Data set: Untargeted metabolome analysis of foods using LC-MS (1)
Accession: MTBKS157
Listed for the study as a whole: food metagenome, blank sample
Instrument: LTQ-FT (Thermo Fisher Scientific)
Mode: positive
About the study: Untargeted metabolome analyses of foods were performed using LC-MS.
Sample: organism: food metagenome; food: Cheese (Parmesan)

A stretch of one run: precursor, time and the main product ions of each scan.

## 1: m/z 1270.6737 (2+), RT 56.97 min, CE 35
1898.456 9
1927.531 14
1961.583 13
1969.386 32
1971.944 66
1975.138 12
1980.507 10
1996.474 24
1998.996 21
1999.949 100

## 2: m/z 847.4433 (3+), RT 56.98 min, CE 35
560.345 23
794.542 31
941.396 47
991.097 100
1026.525 29
1921.677 28
1950.850 31
1989.015 33
1991.403 33
1998.116 46

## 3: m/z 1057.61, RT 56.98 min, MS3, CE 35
453.134 17
455.257 38
566.433 21
583.426 100
714.357 22
746.245 21
809.593 55
908.583 93
942.215 17
1040.462 36

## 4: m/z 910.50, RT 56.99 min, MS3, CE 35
413.481 9
478.204 9
516.277 20
624.487 15
708.339 10
725.421 25
811.332 55
882.942 16
892.393 100
893.722 18

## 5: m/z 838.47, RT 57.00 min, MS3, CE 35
365.262 25
577.386 12
594.418 100
609.439 34
821.450 33

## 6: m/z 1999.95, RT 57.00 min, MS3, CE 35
1961.829 16
1963.337 18
1965.318 61
1978.641 32
1979.855 22
1981.857 100
1984.822 48
1987.540 16
1993.982 61
1996.738 18

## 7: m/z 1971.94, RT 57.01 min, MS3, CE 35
1894.085 49
1899.015 51
1904.577 20
1919.865 47
1928.825 31
1936.095 100
1946.854 17
1959.278 23
1960.105 46
1966.719 25

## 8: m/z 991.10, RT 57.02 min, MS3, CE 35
451.324 6
794.379 100
850.842 9
854.110 7
867.946 50
869.999 6
927.469 11
941.510 62
945.190 14
962.671 5

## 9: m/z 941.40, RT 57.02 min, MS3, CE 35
644.699 18
653.840 7
781.281 4
794.274 66
848.637 5
854.040 58
867.897 100

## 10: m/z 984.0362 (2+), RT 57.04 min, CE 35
1816.209 36
1904.971 26
1923.919 26
1929.709 27
1948.041 25
1952.538 39
1958.511 72
1959.146 100
1960.815 41
1963.910 32

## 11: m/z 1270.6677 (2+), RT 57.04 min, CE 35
1915.950 38
1922.783 31
1943.184 23
1965.986 37
1974.345 29
1987.129 100
1990.209 57
1991.692 71
1994.659 69
1996.346 22

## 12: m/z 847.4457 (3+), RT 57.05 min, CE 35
794.508 31
868.022 31
941.434 84
990.958 100
1026.543 58
1905.590 75
1941.403 29
1974.766 39
1976.230 72
1990.157 51

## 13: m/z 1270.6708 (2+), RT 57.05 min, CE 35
1904.999 14
1930.633 33
1947.367 14
1963.354 44
1981.100 23
1983.625 27
1989.607 100
1991.739 25
1996.677 41
1997.910 14

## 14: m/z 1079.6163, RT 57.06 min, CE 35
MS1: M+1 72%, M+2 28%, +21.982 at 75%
803.645 34
831.542 100
849.631 33
865.711 38
902.786 39
948.597 48
982.364 49
1016.424 46
1061.636 73
1067.744 82

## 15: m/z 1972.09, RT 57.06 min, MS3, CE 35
1772.016 37
1884.206 24
1898.351 84
1947.632 47
1948.733 27
1952.488 42
1955.324 79
1958.233 100
1966.028 28
1969.771 24

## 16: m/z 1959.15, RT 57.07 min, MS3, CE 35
1901.533 14
1914.879 17
1922.324 15
1937.240 100
1944.183 23
1945.927 23
1948.227 30
1949.375 46
1950.501 23
1955.916 47

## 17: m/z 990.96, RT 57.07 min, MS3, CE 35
550.377 15
780.365 15
794.563 88
848.536 7
850.430 23
867.972 100
887.764 26
927.445 7
932.153 7
941.459 96

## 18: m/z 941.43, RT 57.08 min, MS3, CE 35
794.449 100
859.428 10
867.810 96

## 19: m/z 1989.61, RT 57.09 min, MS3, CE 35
1886.594 20
1903.348 34
1917.952 60
1942.181 32
1947.128 31
1961.010 33
1985.899 22
1986.500 29
1987.398 100
1988.022 33

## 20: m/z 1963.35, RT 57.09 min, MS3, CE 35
1861.672 16
1901.263 13
1902.555 15
1916.600 10
1923.031 20
1947.907 90
1949.928 34
1951.290 100
1952.521 40
1958.598 23

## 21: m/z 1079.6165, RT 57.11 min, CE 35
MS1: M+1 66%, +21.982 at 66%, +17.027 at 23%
803.421 15
831.620 100
885.412 70
886.148 17
902.735 20
930.654 21
948.577 78
1061.675 43
1062.841 15
1067.789 16

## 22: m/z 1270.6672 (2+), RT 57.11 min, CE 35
1930.588 24
1951.585 18
1971.733 43
1977.760 19
1985.438 30
1987.348 48
1989.276 27
1990.997 18
1993.006 100
1994.365 18

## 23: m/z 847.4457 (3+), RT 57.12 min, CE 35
560.369 23
659.399 11
794.505 30
868.079 31
941.447 64
990.932 84
1026.656 66
1148.605 10
1928.369 17
1993.653 100

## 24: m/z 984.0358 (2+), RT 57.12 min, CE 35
811.348 18
908.506 9
909.623 39
910.427 100
911.447 15
1057.583 90
1058.650 21
1156.609 18
1492.310 9
1951.587 41

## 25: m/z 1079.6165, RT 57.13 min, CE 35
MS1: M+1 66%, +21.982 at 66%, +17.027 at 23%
473.323 73
609.499 37
831.656 51
832.661 100
886.726 36
931.784 49
949.593 32
1052.157 46
1052.881 32
1062.919 50

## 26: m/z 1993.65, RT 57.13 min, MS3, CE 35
1911.570 13
1924.815 8
1965.363 45
1967.648 9
1972.075 19
1975.422 10
1977.490 50
1978.988 11
1983.046 100
1987.736 10

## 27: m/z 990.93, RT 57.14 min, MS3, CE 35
550.585 8
727.557 7
794.410 28
796.899 7
809.592 6
842.045 7
848.953 6
867.826 69
927.492 21
941.457 100

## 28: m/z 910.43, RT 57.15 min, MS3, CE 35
496.500 18
516.362 23
624.382 27
707.474 40
725.387 51
775.379 17
810.933 28
811.632 17
851.554 15
892.530 100

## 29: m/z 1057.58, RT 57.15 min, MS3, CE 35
427.612 15
453.171 14
455.366 10
565.382 21
566.462 11
583.450 72
809.549 64
880.610 35
908.598 100
1040.319 11

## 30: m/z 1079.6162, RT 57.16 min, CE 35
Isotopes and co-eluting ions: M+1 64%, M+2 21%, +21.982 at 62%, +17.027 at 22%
605.671 29
754.529 35
831.692 72
851.491 61
902.886 55
948.476 88
982.679 45
1035.708 37
1061.813 100
1062.666 65

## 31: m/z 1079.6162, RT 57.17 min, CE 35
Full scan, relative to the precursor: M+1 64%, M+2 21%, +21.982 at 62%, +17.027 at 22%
832.578 100
886.541 44
903.709 80
931.657 61
949.631 42
1009.091 32
1043.069 53
1062.055 28
1062.745 62
1067.737 56

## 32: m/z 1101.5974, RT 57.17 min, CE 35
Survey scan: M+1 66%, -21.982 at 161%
601.535 4
841.607 6
889.626 14
942.707 11
944.594 12
970.636 8
972.693 5
988.625 100
1057.687 59
1083.699 24

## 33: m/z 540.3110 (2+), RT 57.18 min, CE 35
473.334 59
508.304 19
572.394 14
607.277 100
948.233 4

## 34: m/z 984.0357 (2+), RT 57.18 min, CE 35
811.346 19
908.578 11
909.688 51
910.488 98
911.525 18
1057.619 100
1058.700 36
1156.550 17
1492.508 10
1965.742 19

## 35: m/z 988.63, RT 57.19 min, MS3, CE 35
481.439 6
601.486 18
629.549 9
744.496 9
776.599 25
797.683 10
841.652 100
859.707 14
944.657 88
970.678 42

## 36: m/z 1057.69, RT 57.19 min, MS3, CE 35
557.574 8
797.501 4
889.672 6
898.579 11
926.669 3
944.597 100
1039.671 4

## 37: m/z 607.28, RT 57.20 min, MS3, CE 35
409.190 7
413.320 11
480.229 7
508.186 100
579.341 10

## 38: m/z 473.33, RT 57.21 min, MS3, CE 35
195.157 4
217.157 3
245.050 19
279.105 31
342.111 23
358.208 4
360.351 73
376.252 100
427.431 6
455.637 4

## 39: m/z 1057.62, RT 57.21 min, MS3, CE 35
436.828 12
475.369 10
517.951 8
538.515 30
583.304 100
587.494 8
809.298 20
890.495 7
908.565 92
1040.557 8

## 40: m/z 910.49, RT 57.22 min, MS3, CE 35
496.164 22
624.476 14
642.334 14
707.385 28
725.430 58
811.083 33
851.638 21
875.758 15
892.642 100
893.788 20

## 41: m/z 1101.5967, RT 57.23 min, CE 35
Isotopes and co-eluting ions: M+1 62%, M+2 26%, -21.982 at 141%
601.490 4
841.537 4
889.649 14
942.640 10
944.608 10
970.651 8
972.697 5
988.643 100
1057.690 54
1083.669 19

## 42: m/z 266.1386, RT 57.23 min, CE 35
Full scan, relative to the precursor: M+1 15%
166.107 7
220.073 100
237.201 7
248.017 96

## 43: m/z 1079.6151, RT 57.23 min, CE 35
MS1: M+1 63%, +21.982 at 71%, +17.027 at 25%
449.388 9
473.294 32
552.322 29
606.463 30
770.928 9
832.828 14
899.672 20
913.008 15
1063.892 12
1068.109 100

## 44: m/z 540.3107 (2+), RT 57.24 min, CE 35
473.349 55
508.250 16
572.455 11
607.372 100
948.319 3

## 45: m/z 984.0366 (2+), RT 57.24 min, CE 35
811.278 14
900.403 10
901.144 10
909.635 28
910.394 100
911.458 25
1057.582 86
1058.678 26
1156.616 16
1956.182 12

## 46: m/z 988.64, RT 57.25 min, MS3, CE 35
601.477 16
629.513 10
744.596 8
776.680 29
797.649 11
823.470 8
841.645 100
859.643 13
944.606 83
970.629 49

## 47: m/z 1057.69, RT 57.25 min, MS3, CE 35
557.406 6
594.555 4
797.558 6
889.700 6
898.623 12
926.536 4
944.586 100

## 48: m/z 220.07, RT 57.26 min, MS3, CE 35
71.932 100
120.015 28
148.033 4
157.103 5
158.980 5
174.182 7
202.061 73

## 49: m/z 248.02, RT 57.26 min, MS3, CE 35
220.145 100

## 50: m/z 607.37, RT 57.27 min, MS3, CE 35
395.244 3
409.320 6
413.431 12
480.207 8
508.274 100
579.287 8

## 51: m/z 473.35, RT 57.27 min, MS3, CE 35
194.874 5
217.017 8
245.132 38
279.196 19
342.330 41
358.258 5
360.358 83
376.252 100
386.386 6
455.478 12

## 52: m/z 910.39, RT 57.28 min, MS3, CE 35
478.440 18
498.277 26
583.488 17
606.281 18
624.542 26
643.123 15
707.684 16
725.314 100
762.281 37
892.274 98

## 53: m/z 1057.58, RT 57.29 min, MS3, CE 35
324.742 13
437.630 12
457.279 18
472.529 33
583.407 75
791.721 11
809.518 50
891.711 24
908.568 100
1022.403 26

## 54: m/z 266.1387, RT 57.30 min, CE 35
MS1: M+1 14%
220.078 98
237.154 3
247.974 100

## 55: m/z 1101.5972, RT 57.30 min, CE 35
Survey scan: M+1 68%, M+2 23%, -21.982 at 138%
601.555 4
841.630 4
889.667 15
942.595 8
944.638 11
970.659 8
972.793 6
988.601 100
1057.711 55
1083.679 22

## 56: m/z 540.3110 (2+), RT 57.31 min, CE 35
473.425 61
508.222 14
522.346 3
572.389 14
607.267 100
948.462 4

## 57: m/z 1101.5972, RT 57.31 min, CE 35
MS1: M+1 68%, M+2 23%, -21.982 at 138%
889.644 17
890.772 9
942.678 9
944.607 10
988.654 100
989.637 67
1057.650 50
1058.678 39
1083.747 23
1084.763 19

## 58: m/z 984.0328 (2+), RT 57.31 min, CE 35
909.517 40
910.501 97
1057.636 100
1156.635 26
1865.549 26
1914.120 37
1914.786 37
1950.958 47
1954.511 68
1968.267 37

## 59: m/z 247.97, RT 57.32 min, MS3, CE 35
202.067 3
220.057 100

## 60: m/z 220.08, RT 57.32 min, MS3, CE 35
71.988 100
105.076 4
120.085 17
121.130 4
158.966 5
160.164 4
174.184 6
202.129 68

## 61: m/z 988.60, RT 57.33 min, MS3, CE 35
481.394 8
601.561 13
629.514 9
776.565 29
797.550 16
823.571 6
841.638 100
859.629 11
944.632 84
970.720 50

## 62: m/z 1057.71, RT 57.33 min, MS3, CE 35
495.393 3
797.633 8
843.804 4
889.705 8
898.607 8
944.552 100

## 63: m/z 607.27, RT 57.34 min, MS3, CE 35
409.126 7
413.249 14
480.286 12
508.248 100
579.252 6

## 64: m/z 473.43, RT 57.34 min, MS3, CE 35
216.893 8
245.110 57
279.144 24
342.223 49
358.350 4
360.270 61
376.231 100
376.836 4
427.390 11
455.357 13

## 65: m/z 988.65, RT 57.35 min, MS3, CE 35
601.395 12
629.494 14
776.601 27
797.496 13
841.561 100
842.636 34
944.547 86
945.693 27
970.660 39
971.706 21

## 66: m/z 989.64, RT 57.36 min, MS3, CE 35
602.476 11
630.561 10
776.550 9
777.531 27
798.598 12
823.778 11
841.681 44
842.668 100
945.593 97
971.598 65

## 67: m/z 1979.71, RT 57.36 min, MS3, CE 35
1902.537 100
1908.075 15
1916.346 28
1920.368 17
1946.444 34
1967.332 50
1970.736 16
1972.118 21
1973.489 35
1977.151 44

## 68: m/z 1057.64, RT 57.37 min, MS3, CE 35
358.265 11
409.598 16
455.194 30
538.518 10
566.217 8
583.586 100
585.513 8
667.508 14
908.849 56
1040.678 24

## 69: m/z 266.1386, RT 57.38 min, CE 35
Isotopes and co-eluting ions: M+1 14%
220.074 86
247.969 100

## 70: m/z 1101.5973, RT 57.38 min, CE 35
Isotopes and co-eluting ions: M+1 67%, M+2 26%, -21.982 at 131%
889.635 17
890.773 17
942.643 12
943.589 11
988.662 100
989.719 98
1057.691 50
1058.689 56
1083.879 24
1084.816 22

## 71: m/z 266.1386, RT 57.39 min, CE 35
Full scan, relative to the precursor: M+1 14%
220.220 9
221.065 77
249.083 100

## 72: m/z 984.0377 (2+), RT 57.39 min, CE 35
909.461 38
910.498 88
955.892 54
1057.586 96
1783.657 44
1864.003 32
1941.547 64
1943.551 58
1959.764 100
1961.547 42

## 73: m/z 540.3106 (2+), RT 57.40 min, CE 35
473.446 59
474.434 5
508.204 14
572.277 10
607.246 100
608.229 9
948.268 4

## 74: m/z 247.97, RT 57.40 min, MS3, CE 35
220.101 100

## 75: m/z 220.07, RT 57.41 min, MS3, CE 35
72.035 100
104.844 5
120.005 6
157.022 5
159.196 6
160.161 4
174.068 3
202.067 63

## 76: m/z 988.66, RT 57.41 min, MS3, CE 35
601.419 22
776.592 28
777.750 14
841.542 93
842.532 26
859.622 15
944.614 100
945.768 28
970.676 48
971.727 13

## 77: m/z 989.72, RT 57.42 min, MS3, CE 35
601.501 12
602.586 10
745.637 9
777.613 29
798.710 18
841.708 40
842.685 94
860.552 15
945.573 100
971.603 61

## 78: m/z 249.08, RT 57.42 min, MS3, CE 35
220.215 10
221.073 100

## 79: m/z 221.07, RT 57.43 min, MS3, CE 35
72.000 55
72.914 27
106.121 4
120.581 7
133.092 4
158.273 3
160.077 6
161.120 4
175.059 10
203.105 100

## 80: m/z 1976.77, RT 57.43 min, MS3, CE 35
1869.053 28
1891.664 18
1923.634 19
1931.311 18
1951.492 15
1953.412 17
1955.920 76
1963.484 15
1970.475 100
1972.275 93

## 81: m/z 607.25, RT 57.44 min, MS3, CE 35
409.257 4
413.355 9
480.235 14
507.652 7
508.323 100
579.323 15

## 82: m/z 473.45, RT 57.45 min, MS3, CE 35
194.832 7
217.111 9
245.156 29
263.362 6
278.991 16
342.231 24
359.764 19
360.416 65
376.414 100
455.259 7

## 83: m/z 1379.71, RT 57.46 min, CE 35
591.371 23
784.689 24
790.538 31
1079.787 27
1289.905 47
1297.994 47
1355.537 100
1357.842 56
1358.499 22
1362.538 41

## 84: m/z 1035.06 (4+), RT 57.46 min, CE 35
1875.461 43
1950.527 59
1957.918 31
1973.394 42
1978.465 22
1983.752 100
1986.036 67
1988.999 19
1990.738 55
1997.530 20

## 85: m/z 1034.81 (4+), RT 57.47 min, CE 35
1922.105 32
1929.745 22
1936.728 61
1944.882 26
1963.282 73
1970.978 24
1973.035 100
1991.248 32
1995.074 28
1998.094 55

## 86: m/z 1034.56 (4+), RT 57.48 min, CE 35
1953.653 21
1969.733 37
1971.856 43
1973.955 35
1979.824 59
1982.401 75
1983.932 61
1984.810 100
1987.611 20
1992.985 21

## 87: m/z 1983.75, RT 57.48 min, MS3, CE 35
1857.384 17
1899.124 27
1904.800 46
1938.924 17
1943.767 38
1955.842 14
1963.188 21
1967.584 100
1969.319 15
1969.980 24

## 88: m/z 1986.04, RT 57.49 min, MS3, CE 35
1897.240 16
1910.668 19
1928.897 18
1933.437 24
1962.710 20
1964.082 66
1972.748 17
1974.655 57
1976.312 74
1984.438 100

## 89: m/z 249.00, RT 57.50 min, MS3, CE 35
220.416 11
221.073 100

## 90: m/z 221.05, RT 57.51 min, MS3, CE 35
71.919 71
72.961 37
149.007 3
150.959 5
158.167 4
159.182 8
175.301 5
203.164 100

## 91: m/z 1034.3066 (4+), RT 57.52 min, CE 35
1874.548 21
1949.165 23
1964.180 53
1965.186 21
1967.592 22
1978.622 33
1988.739 46
1991.805 24
1992.926 100
1997.830 25

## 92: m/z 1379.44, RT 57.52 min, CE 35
837.927 50
864.522 25
1034.615 23
1068.505 35
1144.763 100
1264.897 38
1312.549 47
1330.057 50
1358.467 78
1360.656 37

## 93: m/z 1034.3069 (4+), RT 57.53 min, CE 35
1917.086 34
1929.191 29
1936.171 15
1939.775 15
1955.856 31
1956.853 13
1958.312 13
1974.813 100
1988.719 13
1999.516 14

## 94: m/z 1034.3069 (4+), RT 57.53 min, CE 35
1938.974 46
1958.017 41
1960.194 100
1964.140 30
1971.743 45
1974.480 74
1977.001 57
1981.723 49
1982.420 33
1997.649 35

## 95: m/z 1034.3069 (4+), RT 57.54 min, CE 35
1910.330 23
1916.428 22
1920.431 34
1932.543 32
1959.328 33
1961.855 20
1971.779 22
1978.327 26
1983.948 100
1997.282 72

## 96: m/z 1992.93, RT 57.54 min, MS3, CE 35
1855.964 36
1914.870 24
1936.442 33
1939.076 25
1961.071 37
1962.246 53
1971.931 91
1978.054 41
1983.835 100
1986.236 40

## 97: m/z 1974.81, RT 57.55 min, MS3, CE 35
1908.513 35
1915.913 31
1923.542 100
1927.726 26
1933.122 21
1948.418 38
1949.549 84
1954.002 35
1967.569 39
1970.092 21

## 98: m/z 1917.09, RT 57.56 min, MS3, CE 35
1819.567 12
1856.864 100
1865.640 33
1871.984 11
1874.367 15
1906.132 32
1907.306 24
1910.708 9
1911.694 14
1912.356 14

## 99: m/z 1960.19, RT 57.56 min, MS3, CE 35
1856.474 100
1860.903 36
1872.456 25
1894.986 64
1909.434 46
1919.291 26
1924.723 52
1933.507 67
1935.290 42
1945.573 34

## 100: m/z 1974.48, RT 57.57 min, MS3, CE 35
1920.183 74
1920.880 27
1929.234 68
1933.724 100
1950.729 99
1951.702 63
1954.395 77
1961.491 74
1968.750 44
1971.381 78
